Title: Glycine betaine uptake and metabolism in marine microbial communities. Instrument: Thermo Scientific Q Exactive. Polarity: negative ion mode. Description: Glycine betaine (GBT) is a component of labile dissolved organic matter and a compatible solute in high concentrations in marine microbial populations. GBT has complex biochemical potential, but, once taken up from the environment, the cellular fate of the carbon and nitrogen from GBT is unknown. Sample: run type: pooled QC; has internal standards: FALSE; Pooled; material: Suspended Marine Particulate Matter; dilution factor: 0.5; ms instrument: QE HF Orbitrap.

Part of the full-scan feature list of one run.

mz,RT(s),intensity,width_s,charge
112.039,1243,1.5e5,13,-
110.024,1243,1.4e5,9,-
174.078,1243,1.3e5,9,-
168.041,1243,1.3e5,8,-
156.056,1243,1.1e5,8,-
60.979,1244,2.7e5,22,-
135.019,1244,9.9e4,8,-
129.091,1244,1.5e5,38,-
128.034,1245,1.3e5,15,-
133.984,1245,1.3e5,12,-
272.925,1246,1.9e5,103,-
304.921,1246,1.6e5,9,-
141.030,1246,1.3e5,16,-
75.993,1249,3.5e5,257,-
60.967,1250,7.3e5,11,-
256.911,1250,2.3e5,50,-
61.017,1251,7.4e5,11,-
119.060,1251,1.3e5,11,-
100.003,1252,1.7e5,12,-
112.985,1252,1.4e5,49,-
248.922,1253,2.5e5,10,-
61.005,1253,2.3e5,13,-
61.026,1254,2.8e5,10,-
89.023,1254,1.5e5,14,-
179.057,1254,1.1e5,5,-
165.019,1254,9.4e4,9,-
146.072,1255,2.5e5,14,-
112.998,1255,1.4e5,43,-
61.004,1256,2.4e5,16,-
232.924,1256,1.2e5,8,-
203.928,1258,2.2e5,17,-
171.138,1258,1.3e5,9,-
265.910,1260,1.6e5,30,-
160.062,1261,1.4e5,8,-
137.046,1261,1.1e5,11,-
176.046,1261,9.5e4,14,-
112.039,1262,1.0e5,12,-
157.051,1262,6.2e5,9,-
142.040,1262,1.0e5,5,-
60.870,1263,6.4e5,9,-
